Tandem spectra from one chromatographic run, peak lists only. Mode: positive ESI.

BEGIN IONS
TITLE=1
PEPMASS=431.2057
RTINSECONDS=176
86.095 4
89.059 62
120.079 4
129.101 8
133.084 100
134.088 11
136.075 9
173.126 4
177.110 47
187.140 6
215.137 4
225.169 5
371.224 5
415.252 20
END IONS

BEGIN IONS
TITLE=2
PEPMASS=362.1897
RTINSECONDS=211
89.059 64
133.085 34
362.191 100
END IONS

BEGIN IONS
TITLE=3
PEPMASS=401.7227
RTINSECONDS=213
84.078 68
89.057 100
95.049 43
99.042 46
120.079 42
125.059 42
133.083 43
133.968 39
233.067 42
347.169 69
349.181 55
375.202 65
391.189 68
393.207 48
END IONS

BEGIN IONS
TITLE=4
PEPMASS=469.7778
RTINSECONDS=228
80.053 9
89.058 77
90.063 6
102.066 11
124.078 8
133.084 100
134.089 15
144.076 18
146.091 7
155.097 10
156.077 8
166.088 15
177.110 58
178.114 6
188.100 4
196.080 4
221.136 15
233.065 5
261.129 4
262.124 6
343.161 6
344.173 46
345.169 9
447.236 7
END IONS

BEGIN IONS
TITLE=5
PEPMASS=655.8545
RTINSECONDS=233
89.058 10
131.069 2
133.084 12
134.087 3
136.073 2
155.068 3
166.086 2
173.078 2
177.109 4
217.101 3
243.120 3
261.129 11
287.146 5
305.152 5
306.155 2
349.181 10
350.181 4
393.210 10
394.208 2
419.221 2
437.233 12
438.246 2
481.259 9
482.265 3
525.286 7
561.290 2
569.310 3
570.326 2
609.323 2
637.331 2
652.339 10
652.846 14
653.347 8
653.851 2
654.346 3
655.852 100
END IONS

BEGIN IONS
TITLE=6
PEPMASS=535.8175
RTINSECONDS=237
73.027 5
80.052 9
87.043 4
89.058 74
102.066 10
117.088 5
124.080 12
131.067 5
133.084 100
144.076 20
146.093 4
155.099 5
166.088 27
177.110 54
178.116 8
188.101 7
199.094 5
210.110 4
221.137 17
233.073 5
265.167 4
331.172 5
375.203 5
393.212 5
523.270 5
525.278 5
END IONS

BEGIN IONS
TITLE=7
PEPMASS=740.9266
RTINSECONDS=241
87.041 14
89.058 99
120.080 7
131.069 9
133.084 100
137.057 9
155.068 13
177.111 63
195.121 13
199.094 10
217.102 17
221.133 8
239.147 12
245.136 11
261.128 16
283.170 9
287.149 13
305.154 16
327.207 10
331.177 13
349.181 13
371.224 9
375.204 14
393.207 30
415.195 9
419.226 14
437.238 29
438.242 9
459.280 10
481.259 27
482.281 8
525.291 29
569.309 23
570.316 8
613.351 7
635.331 9
END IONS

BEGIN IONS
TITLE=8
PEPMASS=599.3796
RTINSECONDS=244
89.058 34
102.066 5
133.083 36
134.089 4
144.075 22
146.093 4
155.098 7
166.088 11
177.110 24
221.135 5
343.165 12
344.168 42
345.173 93
346.176 100
347.180 53
469.249 5
470.252 17
471.257 22
472.270 13
595.331 5
596.341 63
597.342 11
END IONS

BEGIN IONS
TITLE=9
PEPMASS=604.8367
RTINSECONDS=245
86.094 4
89.057 11
90.064 4
133.083 24
144.073 7
166.087 10
177.109 11
188.102 6
221.135 4
255.147 5
265.164 3
301.146 3
343.168 4
344.174 3
410.178 3
464.213 4
465.238 3
525.282 4
604.838 100
END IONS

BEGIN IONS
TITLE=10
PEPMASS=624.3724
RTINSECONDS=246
477.986 4
540.006 11
622.029 100
END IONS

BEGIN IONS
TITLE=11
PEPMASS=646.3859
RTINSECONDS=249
89.057 100
124.078 60
133.084 91
144.075 56
166.086 29
177.109 72
199.125 19
210.115 19
221.136 37
235.109 19
306.157 25
644.011 49
END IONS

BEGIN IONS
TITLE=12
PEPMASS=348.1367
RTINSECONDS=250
124.075 12
125.072 5
136.072 5
138.089 5
148.073 5
150.035 9
152.051 27
163.026 7
164.071 11
166.084 36
177.046 41
178.050 7
180.046 38
189.061 5
198.056 18
205.040 10
223.052 100
224.054 17
229.136 5
END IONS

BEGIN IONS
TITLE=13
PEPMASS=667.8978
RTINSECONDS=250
89.059 31
115.075 9
133.083 100
144.074 33
166.090 10
177.111 44
188.100 11
221.133 11
232.122 10
622.036 38
END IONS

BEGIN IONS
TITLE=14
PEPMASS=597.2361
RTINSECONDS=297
128.952 2
441.225 2
488.182 8
489.186 6
535.236 12
536.243 3
579.232 2
595.214 2
597.238 100
END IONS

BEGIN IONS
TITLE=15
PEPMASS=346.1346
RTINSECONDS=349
136.919 100
138.917 5
154.929 66
156.926 6
172.941 27
190.952 8
243.161 5
305.106 10
341.126 8
END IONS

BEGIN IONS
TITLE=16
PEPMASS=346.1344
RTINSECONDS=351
136.920 100
154.929 45
156.926 4
172.941 13
190.949 6
261.174 5
305.104 6
323.121 5
341.129 7
END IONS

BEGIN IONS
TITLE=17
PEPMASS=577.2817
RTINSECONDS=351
142.936 22
311.125 100
312.126 16
313.121 7
END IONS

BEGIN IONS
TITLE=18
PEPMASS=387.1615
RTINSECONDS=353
136.919 100
138.920 4
154.930 41
172.942 16
190.951 15
243.162 6
305.107 17
323.119 14
341.128 15
342.127 5
END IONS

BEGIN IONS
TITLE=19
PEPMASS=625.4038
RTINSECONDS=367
540.015 12
622.039 100
623.042 25
625.404 31
END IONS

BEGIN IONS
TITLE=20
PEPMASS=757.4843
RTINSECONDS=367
133.087 1
757.485 100
END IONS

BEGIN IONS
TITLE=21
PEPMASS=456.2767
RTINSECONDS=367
89.060 6
102.067 2
133.087 9
134.090 2
147.080 7
171.063 1
173.097 2
177.114 2
188.104 1
191.108 2
199.095 1
200.100 1
217.108 2
233.071 2
243.123 2
259.209 2
261.134 6
303.145 2
305.161 6
349.188 5
350.191 2
393.213 6
407.211 3
421.225 3
437.242 7
451.236 7
452.239 1
453.266 7
453.773 4
454.269 2
456.276 100
END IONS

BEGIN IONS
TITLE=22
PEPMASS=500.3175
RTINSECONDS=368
87.047 1
89.062 7
102.070 1
124.084 1
133.089 8
144.081 2
147.085 4
166.095 1
173.101 1
177.118 3
191.112 2
199.100 1
221.147 1
233.077 1
261.142 2
277.107 1
287.155 1
305.168 3
349.195 4
377.209 1
393.225 4
421.238 1
437.253 6
438.256 1
451.248 2
465.266 1
481.282 6
482.285 1
495.275 3
496.281 1
497.306 4
497.810 3
498.306 1
500.316 100
END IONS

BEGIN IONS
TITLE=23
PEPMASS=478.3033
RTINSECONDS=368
87.046 1
89.062 9
102.070 2
133.089 11
144.082 2
147.085 6
148.089 2
155.073 2
171.070 2
173.102 2
177.118 4
191.112 4
199.102 2
243.127 2
259.214 1
261.140 4
305.167 4
349.196 5
377.207 2
393.223 5
394.225 2
407.220 3
421.237 2
437.252 7
438.258 2
451.245 3
452.252 1
465.265 3
475.293 5
475.797 4
476.295 2
478.301 100
END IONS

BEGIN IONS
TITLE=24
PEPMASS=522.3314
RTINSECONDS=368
87.046 1
89.062 7
102.070 1
124.084 1
133.089 9
144.081 2
147.085 3
166.095 2
173.102 1
177.117 4
191.113 1
221.145 1
259.214 1
261.140 1
287.156 1
305.167 2
349.195 2
393.225 3
407.220 1
437.252 4
438.257 1
451.248 1
465.262 1
481.282 6
482.287 1
495.276 3
509.295 1
519.321 3
519.822 2
520.326 1
522.330 100
END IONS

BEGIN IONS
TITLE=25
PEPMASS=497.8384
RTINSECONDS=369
87.047 9
89.062 68
102.070 14
124.084 15
133.089 100
144.082 22
147.084 34
166.096 12
171.067 9
173.102 13
177.117 43
191.113 24
221.145 13
233.077 8
259.214 10
261.142 9
305.167 24
321.134 8
349.196 34
377.208 12
393.227 32
407.218 16
421.238 10
437.254 45
438.255 10
451.253 18
465.262 15
481.282 45
482.287 12
495.276 30
496.280 9
END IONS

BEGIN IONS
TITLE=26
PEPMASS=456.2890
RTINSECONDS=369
89.062 24
102.070 5
119.087 3
121.067 4
133.089 15
144.082 4
147.085 12
155.072 3
173.099 4
177.118 6
186.093 3
191.112 9
199.100 4
217.110 3
233.078 5
251.086 3
259.214 4
261.140 11
277.109 6
305.172 6
349.196 7
377.209 7
393.225 10
394.230 4
407.221 4
421.237 7
437.250 5
451.244 7
452.252 4
453.277 9
453.782 9
456.286 100
END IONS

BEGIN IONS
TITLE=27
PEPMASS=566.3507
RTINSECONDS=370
89.060 6
102.068 1
124.082 1
131.074 1
133.087 9
144.078 3
147.082 2
155.101 1
166.092 2
177.115 5
188.106 2
191.109 1
210.121 1
221.140 1
233.077 1
243.122 1
259.208 1
261.135 1
287.155 1
305.162 1
331.181 1
349.188 2
393.216 2
437.243 3
451.239 1
481.276 3
495.270 2
525.304 4
526.303 1
539.294 2
563.339 3
563.837 1
566.349 100
END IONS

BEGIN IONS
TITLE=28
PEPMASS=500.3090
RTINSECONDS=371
89.060 18
133.086 17
177.113 7
191.108 7
313.282 12
333.177 5
437.248 7
451.238 6
481.277 8
500.306 100
END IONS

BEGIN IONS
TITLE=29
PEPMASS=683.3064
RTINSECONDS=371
89.060 3
121.062 4
133.085 6
147.080 2
149.093 2
165.089 5
177.109 5
221.135 3
233.184 5
277.216 10
278.215 4
321.235 2
491.280 3
563.350 5
583.380 2
584.365 1
603.412 4
637.330 2
683.303 100
END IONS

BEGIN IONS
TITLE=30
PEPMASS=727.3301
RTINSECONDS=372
316.183 1
607.379 1
609.385 1
625.393 2
626.398 1
627.396 2
628.398 1
727.332 100
END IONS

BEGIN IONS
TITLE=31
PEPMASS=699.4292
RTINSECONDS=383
427.395 3
644.011 3
699.430 100
END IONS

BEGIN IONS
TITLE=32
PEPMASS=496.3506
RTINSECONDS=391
86.097 5
104.107 16
125.001 4
133.089 4
165.092 5
184.076 100
233.194 7
313.278 4
407.212 6
451.236 5
493.323 19
494.326 10
496.354 8
END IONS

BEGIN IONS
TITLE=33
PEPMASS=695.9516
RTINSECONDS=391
89.060 41
102.068 7
121.065 19
131.071 15
133.087 100
144.078 33
147.083 15
149.097 9
155.102 8
165.092 16
166.091 40
177.115 52
188.108 18
209.116 8
221.141 18
232.132 9
233.193 61
234.196 12
254.147 8
277.221 74
278.220 16
363.183 18
407.216 25
451.238 28
452.240 10
495.261 23
654.404 11
654.902 10
695.958 14
END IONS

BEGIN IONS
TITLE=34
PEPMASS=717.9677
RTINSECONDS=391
87.045 6
89.059 30
121.065 13
131.070 5
133.086 47
144.078 14
147.080 11
149.100 5
165.091 16
166.092 30
175.098 7
177.115 31
178.116 9
188.106 13
209.122 5
210.120 11
221.142 10
232.134 5
233.195 42
234.196 9
265.170 8
277.219 36
278.226 9
363.182 6
407.211 10
451.239 15
495.268 10
654.396 6
677.430 5
714.464 100
715.464 44
END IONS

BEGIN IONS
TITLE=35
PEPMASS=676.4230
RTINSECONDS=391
87.044 1
89.061 5
102.067 1
121.065 2
131.073 1
133.087 7
144.078 4
147.081 2
149.095 1
155.101 1
163.112 1
165.092 2
166.092 4
177.113 4
188.106 2
221.141 2
233.194 7
234.196 1
277.221 3
278.222 1
363.183 2
407.209 3
408.217 1
451.241 5
495.269 3
496.274 1
539.295 1
673.411 2
673.911 2
674.416 1
676.416 100
END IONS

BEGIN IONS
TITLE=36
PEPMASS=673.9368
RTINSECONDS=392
89.060 24
121.064 8
133.087 43
144.078 13
147.082 8
149.100 5
165.094 7
166.091 7
177.115 21
188.104 5
209.122 4
221.140 5
233.194 28
234.196 8
277.219 25
278.222 6
282.185 4
363.182 6
407.212 14
451.240 12
495.268 8
610.371 5
670.436 100
671.440 40
END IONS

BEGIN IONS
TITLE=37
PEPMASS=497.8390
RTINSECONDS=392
87.047 8
89.062 61
93.072 11
102.070 14
121.068 100
122.072 9
133.090 84
135.084 10
144.081 12
147.085 28
149.100 11
165.096 37
166.096 12
177.119 37
199.101 8
209.124 8
221.145 10
233.198 83
234.202 15
277.227 33
278.230 11
287.157 9
363.193 20
407.221 35
408.224 9
451.249 35
452.253 10
495.276 22
END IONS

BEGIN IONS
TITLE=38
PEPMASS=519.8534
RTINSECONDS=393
80.056 10
87.046 13
89.062 74
93.072 9
102.070 16
121.068 97
122.071 11
124.083 19
133.090 100
135.085 9
144.081 16
147.084 30
149.100 17
163.117 9
165.096 37
166.097 19
177.119 47
221.146 10
233.198 88
234.202 17
277.226 50
363.192 21
407.219 36
408.223 8
451.250 40
452.253 8
495.277 24
END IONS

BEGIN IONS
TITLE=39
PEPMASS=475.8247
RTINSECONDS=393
73.031 7
80.057 6
87.046 8
89.062 44
91.056 8
93.072 11
102.070 11
119.053 5
121.068 100
122.071 9
124.085 11
133.090 49
135.085 7
144.082 5
147.084 20
149.100 9
150.072 5
165.096 26
177.118 18
233.076 7
233.198 36
234.202 7
277.107 6
277.228 18
363.193 8
407.221 15
419.244 5
451.250 13
453.278 6
END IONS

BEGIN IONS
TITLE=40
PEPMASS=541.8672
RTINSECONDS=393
87.046 5
89.061 26
102.071 6
121.068 31
122.070 5
124.084 5
133.089 30
134.093 4
147.084 10
165.096 9
166.096 5
177.119 16
233.199 30
277.228 16
363.194 5
407.221 8
451.247 6
495.275 5
538.366 46
539.369 100
END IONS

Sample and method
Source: Homo sapiens
Instrument: maXis
Preparation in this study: Feces extracted in 50% MeOH with sulfamethazine, diluted 10x, C18 reversed-phase UHPLC on a Bruker maXis Impact QTOF.
Treatment: no buffer
Material: feces
Method: C18 RP-UHPLC, Bruker maXis Impact
Clinical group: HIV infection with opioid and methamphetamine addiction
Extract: 50% methanol
Project: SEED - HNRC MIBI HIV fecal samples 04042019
